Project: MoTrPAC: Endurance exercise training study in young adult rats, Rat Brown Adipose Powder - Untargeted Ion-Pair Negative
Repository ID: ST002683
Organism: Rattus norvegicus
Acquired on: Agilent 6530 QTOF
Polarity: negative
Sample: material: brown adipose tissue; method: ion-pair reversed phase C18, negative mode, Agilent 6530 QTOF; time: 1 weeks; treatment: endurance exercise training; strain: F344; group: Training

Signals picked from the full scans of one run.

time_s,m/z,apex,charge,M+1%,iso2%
337,517.974,5.5e3,-,-,-
337,362.292,4.1e3,-,-,-
337,469.036,3.4e3,-,-,-
338,99.926,4.9e3,-,-,-
338,479.914,4.4e3,-,-,-
338,232.976,4.1e3,-,-,-
338,202.929,3.5e3,-,-,-
338,521.955,3.1e3,1,45,-
338,433.178,2.5e3,-,-,-
338,377.989,2.4e3,-,-,-
338,146.046,2.3e3,-,-,-
338,103.921,2.3e3,-,-,-
339,303.953,9.1e3,1,27,20
339,363.973,8.8e3,1,30,-
339,399.940,6.7e3,-,-,-
339,115.921,5.4e3,-,-,-
339,317.969,4.9e3,-,-,-
339,100.934,4.7e3,-,-,-
339,424.928,4.6e3,1,34,39
339,499.953,4.3e3,1,33,-
339,288.951,3.9e3,-,-,-
339,270.978,3.2e3,-,-,-
339,239.035,3.0e3,-,-,-
339,286.950,2.8e3,-,-,-
339,385.958,2.7e3,-,-,-
339,413.003,2.7e3,-,-,-
339,477.914,2.6e3,-,-,-
339,518.890,2.6e3,-,-,-
339,345.960,2.4e3,-,-,-
340,449.974,1.1e4,-,-,-
340,417.949,1.1e4,1,24,-
340,595.939,8.0e3,1,41,-
340,402.946,5.4e3,-,-,-
340,342.925,5.1e3,-,-,-
340,308.988,5.0e3,-,-,-
340,145.015,4.6e3,-,-,-
340,431.963,3.0e3,-,-,-
340,444.994,2.9e3,-,-,-
340,324.094,2.4e3,-,-,-
340,251.018,2.4e3,-,-,-
340,575.938,2.4e3,-,-,-
341,132.924,9.1e3,1,17,-
341,175.024,5.7e3,-,-,-
341,369.008,5.6e3,-,-,-
341,111.010,4.7e3,-,-,-
341,384.974,4.2e3,-,-,-
341,85.030,3.8e3,-,-,-
341,593.947,3.4e3,-,-,-
341,189.004,3.2e3,-,-,-
341,451.008,3.0e3,-,-,-
341,117.929,2.8e3,-,-,-
341,677.940,2.5e3,-,-,-
342,99.009,1.2e4,-,-,-
342,112.989,1.2e4,-,-,-
342,689.018,5.3e3,-,-,-
342,57.036,3.9e3,-,-,-
342,330.999,3.2e3,-,-,-
342,352.981,3.1e3,-,-,-
342,181.012,2.7e3,-,-,-
342,1165.356,2.5e3,1,55,-
342,466.977,2.3e3,-,-,-
343,496.026,9.9e3,1,26,51
343,380.030,7.6e3,-,-,-
343,589.107,5.2e3,-,-,-
343,525.045,4.4e3,-,-,-
343,575.020,4.0e3,-,-,-
343,593.031,3.8e3,-,-,-
343,366.015,3.8e3,-,-,-
343,312.095,3.7e3,-,-,-
343,370.954,3.6e3,-,-,-
343,124.008,3.4e3,-,-,-
343,597.032,2.9e3,-,-,-
343,668.102,2.7e3,-,-,-
343,381.029,2.5e3,-,-,-
343,479.952,2.4e3,-,-,-
344,475.010,6.6e3,1,24,-
344,302.067,5.9e3,-,-,-
344,521.047,5.5e3,1,30,-
344,399.029,5.1e3,-,-,-
344,349.014,4.6e3,-,-,-
344,669.016,4.5e3,-,-,-
344,397.032,3.5e3,-,-,-
344,554.986,3.0e3,1,59,-
344,304.066,2.6e3,-,-,-
344,464.034,2.5e3,-,-,-
344,552.984,2.4e3,-,-,-
345,557.008,2.9e3,-,-,-
345,359.013,2.9e3,-,-,-
346,130.945,1.0e4,-,-,-
346,1122.959,9.9e3,-,-,-
346,1023.976,8.9e3,-,-,-
346,249.979,8.7e3,-,-,-
346,982.999,8.1e3,-,-,-
346,1062.015,7.9e3,-,-,-
346,1155.978,4.8e3,-,-,-
346,201.958,3.0e3,-,-,-
346,471.104,2.9e3,-,-,-
346,531.126,2.4e3,-,-,-
347,158.940,1.1e4,-,-,-
347,236.972,2.9e3,-,-,-
347,416.982,2.3e3,-,-,-
348,251.975,4.1e3,-,-,-
348,263.994,4.0e3,-,-,-
348,292.993,2.2e3,-,-,-
349,367.916,2.6e3,-,-,-
351,365.920,4.5e3,-,-,-
352,234.977,6.0e3,-,-,-
352,321.963,3.2e3,-,-,-
352,228.945,2.4e3,-,-,-
353,500.126,3.6e3,-,-,-
353,119.036,3.5e3,-,-,-
354,308.100,9.4e3,1,18,-
354,102.977,8.9e3,-,-,-
354,437.070,5.1e3,-,-,-
354,554.150,4.9e3,1,22,-
354,327.048,4.2e3,-,-,-
354,489.982,3.7e3,-,-,-
355,344.970,1.1e4,-,-,-
355,591.178,4.9e3,-,-,-
355,455.081,4.1e3,-,-,-
355,185.014,2.8e3,-,-,-
355,429.060,2.3e3,-,-,-
356,419.965,1.1e4,-,-,-
356,209.031,1.1e4,1,6,-
356,465.971,9.0e3,1,28,-
356,447.959,7.7e3,-,-,-
356,343.020,5.1e3,-,-,-
356,401.060,3.6e3,-,-,-
356,378.109,2.8e3,-,-,-
356,391.969,2.5e3,-,-,-
356,383.048,2.4e3,-,-,-
356,419.069,2.4e3,-,-,-
357,147.031,1.1e4,-,-,-
357,129.021,9.8e3,-,-,-
357,759.724,8.2e3,-,-,-
357,87.010,7.1e3,-,-,-
357,316.036,6.8e3,-,-,-
357,857.701,5.8e3,-,-,-
357,103.005,3.7e3,-,-,-
357,302.057,2.9e3,-,-,-
357,484.091,2.6e3,-,-,-
357,57.036,2.5e3,-,-,-
357,296.009,2.5e3,-,-,-
358,680.046,8.1e3,1,20,-
358,446.821,7.6e3,-,-,-
358,790.654,7.3e3,-,-,-
358,737.743,6.2e3,-,-,-
358,544.798,5.1e3,-,-,-
358,642.774,4.1e3,-,-,-
358,986.607,3.5e3,-,-,-
358,448.817,3.2e3,-,-,-
358,637.770,2.9e3,-,-,-
358,512.835,2.4e3,-,-,-
358,778.021,2.3e3,-,-,-
359,586.855,6.7e3,-,-,-
359,510.860,5.1e3,-,-,-
359,101.026,4.8e3,-,-,-
359,343.997,2.9e3,-,-,-
359,1017.969,2.8e3,1,31,-
359,276.863,2.6e3,-,-,-
359,291.085,2.6e3,-,-,-
359,285.023,2.4e3,-,-,-
359,608.837,2.3e3,-,-,-
359,294.930,2.3e3,-,-,-
360,618.162,7.7e3,-,-,-
360,716.139,5.6e3,-,-,-
360,322.827,2.6e3,-,-,-
361,216.929,9.8e3,-,-,-
361,428.849,8.4e3,-,-,-
361,728.795,5.5e3,-,-,-
361,762.732,4.6e3,-,-,-
361,198.919,3.5e3,-,-,-
361,800.004,3.2e3,1,16,-
361,860.708,2.9e3,-,-,-
361,764.728,2.8e3,-,-,-
361,836.095,2.6e3,-,-,-
361,590.093,2.4e3,-,-,-
362,842.736,7.7e3,-,-,-
362,434.864,7.2e3,-,-,-
362,750.776,5.6e3,-,-,-
362,388.065,4.6e3,-,-,-
362,336.888,4.0e3,-,-,-
362,962.695,3.5e3,-,-,-
362,848.752,3.2e3,-,-,-
362,664.756,2.9e3,-,-,-
362,882.691,2.6e3,-,-,-
362,290.088,2.4e3,-,-,-
363,132.901,9.8e3,-,-,-
363,137.892,7.8e3,-,-,-
363,646.783,7.0e3,-,-,-
363,864.717,4.8e3,-,-,-
363,652.800,3.9e3,-,-,-
363,460.007,2.4e3,1,31,-
364,456.011,9.4e3,1,45,76
364,611.145,3.7e3,-,-,-
365,957.970,7.9e3,-,-,-
365,548.808,3.6e3,-,-,-
365,155.866,3.1e3,-,-,-
367,99.926,4.1e3,-,-,-
367,270.797,2.8e3,-,-,-
367,450.831,2.3e3,-,-,-
368,399.949,1.1e4,1,37,76
371,72.944,8.7e3,-,-,-
371,153.869,4.6e3,-,-,-
371,956.975,4.6e3,-,-,-
371,436.943,4.2e3,1,28,64
373,70.947,1.1e4,-,-,-
373,476.959,7.5e3,-,-,-
373,574.935,3.2e3,-,-,-
373,596.917,2.8e3,-,-,-
373,694.895,2.4e3,-,-,-
374,758.970,6.4e3,1,18,11
374,736.988,5.7e3,-,-,-
374,498.942,2.8e3,-,-,-
374,856.949,2.8e3,-,-,-
374,872.914,2.3e3,-,-,-
375,1181.050,6.3e3,1,24,12
375,1018.999,3.7e3,1,26,-
375,1040.981,2.5e3,-,-,-
376,1039.111,8.9e3,1,26,19
377,1077.059,9.1e3,1,28,15
377,525.073,5.3e3,-,-,-
377,199.002,5.2e3,-,-,-
377,1175.034,5.0e3,1,40,22
377,592.976,5.0e3,-,-,-
377,318.978,3.3e3,-,-,-
378,921.022,1.1e4,1,26,12
378,378.982,8.9e3,1,12,-
378,915.005,8.1e3,1,17,10
378,78.960,7.4e3,-,-,-
378,316.981,6.8e3,-,-,-
378,654.978,5.8e3,1,20,15
378,899.040,5.7e3,1,30,17
378,557.003,5.3e3,-,-,-
378,936.987,5.2e3,1,32,15
378,660.993,4.9e3,1,16,-
378,1099.040,4.2e3,1,33,17
378,217.003,4.2e3,-,-,-
378,281.005,4.1e3,-,-,-
378,1012.983,3.8e3,-,-,-
378,1197.016,3.7e3,1,35,-
378,160.963,3.3e3,-,-,-
378,752.953,3.2e3,1,19,-
378,598.993,3.2e3,-,-,-
378,1034.966,3.0e3,1,42,-
378,59.015,2.6e3,-,-,-
378,1105.055,2.6e3,1,33,-
378,943.005,2.6e3,1,30,-
379,341.026,6.6e3,-,-,-
380,247.014,4.0e3,-,-,-
382,477.032,3.6e3,-,-,-
382,647.031,2.4e3,1,28,-
383,1010.028,1.2e4,1,28,7
386,128.035,7.6e3,-,-,-
386,370.224,2.4e3,-,-,-
386,313.052,6.7e3,1,13,-
386,406.318,3.8e3,1,25,-
386,346.990,3.7e3,-,-,-
386,425.066,3.0e3,-,-,-
387,419.048,1.0e4,1,13,-
387,325.008,3.4e3,-,-,-
387,240.050,2.9e3,-,-,-
387,531.062,2.7e3,-,-,-
387,437.022,2.7e3,-,-,-
387,346.050,2.6e3,-,-,-
388,234.976,1.0e4,-,-,-
388,277.024,8.1e3,1,14,-
388,389.038,6.5e3,-,-,-
388,359.027,5.8e3,-,-,-
388,483.048,5.7e3,1,19,-
388,426.995,4.6e3,-,-,-
388,471.039,2.7e3,-,-,-
388,501.051,2.3e3,-,-,-
389,247.014,9.2e3,1,13,-
389,171.027,5.8e3,-,-,-
389,287.052,4.4e3,-,-,-
389,314.980,4.3e3,-,-,-
389,336.963,3.5e3,-,-,-
389,320.998,3.3e3,-,-,-
389,208.984,3.1e3,-,-,-
389,448.976,2.4e3,-,-,-
389,453.036,2.4e3,-,-,-
389,433.011,2.3e3,-,-,-
390,329.017,6.1e3,-,-,-
390,111.020,3.0e3,-,-,-
390,324.087,3.0e3,-,-,-
390,348.974,2.8e3,-,-,-
390,418.964,2.5e3,-,-,-
390,396.984,2.3e3,-,-,-
391,229.012,5.2e3,-,-,-
391,236.971,5.0e3,-,-,-
391,204.966,4.9e3,-,-,-
391,306.952,4.1e3,-,-,-
391,411.021,3.5e3,-,-,-
391,286.970,3.1e3,-,-,-
391,264.904,2.8e3,-,-,-
391,368.971,2.8e3,-,-,-
391,444.961,2.7e3,-,-,-
391,474.969,2.6e3,-,-,-
391,441.031,2.4e3,-,-,-
391,271.106,2.3e3,-,-,-
392,401.046,4.8e3,-,-,-
392,311.015,3.5e3,-,-,-
392,436.942,2.7e3,-,-,-
392,312.967,2.7e3,-,-,-
392,236.948,2.7e3,-,-,-
393,316.980,8.1e3,-,-,-
393,59.015,6.6e3,-,-,-
393,276.941,6.2e3,-,-,-
393,490.994,5.0e3,-,-,-
393,388.957,4.4e3,-,-,-
393,408.991,3.6e3,-,-,-
393,428.996,3.1e3,-,-,-
393,475.021,2.3e3,-,-,-
394,281.005,9.1e3,-,-,-
394,489.042,7.6e3,-,-,-
394,571.044,6.4e3,-,-,-
394,200.955,5.7e3,-,-,-
394,387.009,5.0e3,-,-,-
394,190.973,3.8e3,-,-,-
394,400.969,3.8e3,-,-,-
394,393.018,3.5e3,-,-,-
394,669.019,3.4e3,-,-,-
394,318.976,3.2e3,-,-,-
394,230.965,2.9e3,-,-,-
394,266.959,2.8e3,-,-,-
394,484.979,2.7e3,-,-,-
394,506.960,2.6e3,-,-,-
394,404.973,2.4e3,-,-,-
395,801.063,1.2e4,1,24,-
395,547.055,8.5e3,-,-,-
395,639.010,8.4e3,-,-,-
395,807.082,5.8e3,-,-,-
395,563.018,5.7e3,-,-,-
395,921.021,5.3e3,-,-,-
395,943.004,4.8e3,-,-,-
395,557.004,3.9e3,-,-,-
395,385.002,3.7e3,-,-,-
395,319.042,3.7e3,-,-,-
395,555.083,3.5e3,-,-,-
395,831.074,3.3e3,-,-,-
395,445.009,3.3e3,-,-,-
395,579.074,3.3e3,-,-,-
395,645.029,3.2e3,-,-,-
395,667.011,2.9e3,-,-,-
395,377.055,2.9e3,-,-,-
395,138.981,2.8e3,-,-,-
395,160.962,2.8e3,-,-,-
395,682.976,2.6e3,-,-,-
395,194.940,2.5e3,-,-,-
395,492.933,2.5e3,-,-,-
395,853.057,2.4e3,-,-,-
395,598.988,2.4e3,-,-,-
395,250.994,2.4e3,-,-,-
395,1105.054,2.4e3,-,-,-
395,524.072,2.4e3,-,-,-
395,936.986,2.4e3,-,-,-
395,691.002,2.3e3,-,-,-
395,958.972,2.3e3,-,-,-
395,839.008,2.3e3,-,-,-
395,878.931,2.3e3,-,-,-
395,964.990,2.2e3,1,56,-
395,262.994,2.2e3,-,-,-
396,341.025,1.2e4,-,-,-
396,283.068,8.9e3,1,17,-
396,543.097,8.2e3,1,24,-
396,660.993,8.0e3,1,22,23
396,823.045,7.3e3,-,-,-
396,758.970,5.3e3,-,-,-
396,780.953,4.5e3,-,-,-
396,364.968,4.1e3,-,-,-
396,654.978,3.6e3,-,-,-
396,829.066,3.4e3,-,-,-
396,1083.073,3.2e3,-,-,-
396,1040.978,3.0e3,-,-,-
396,382.994,2.9e3,-,-,-
396,473.085,2.8e3,-,-,-
396,191.020,2.7e3,-,-,-
396,774.937,2.7e3,-,-,-
396,100.934,2.6e3,-,-,-
396,216.929,2.4e3,-,-,-
396,802.940,2.4e3,-,-,-
396,949.024,2.4e3,-,-,-
396,796.920,2.4e3,-,-,-
397,315.096,5.6e3,-,-,-
397,407.173,5.6e3,-,-,-
397,501.062,5.2e3,-,-,-
397,605.050,4.8e3,-,-,-
397,476.958,4.6e3,-,-,-
397,583.061,4.4e3,-,-,-
397,491.114,3.8e3,-,-,-
397,599.035,3.3e3,-,-,-
397,767.105,3.2e3,-,-,-
397,391.083,3.1e3,-,-,-
397,705.148,3.0e3,-,-,-
397,409.168,2.8e3,-,-,-
397,761.087,2.5e3,-,-,-
397,887.062,2.4e3,-,-,-
397,436.987,2.3e3,-,-,-
398,443.074,8.5e3,1,17,28
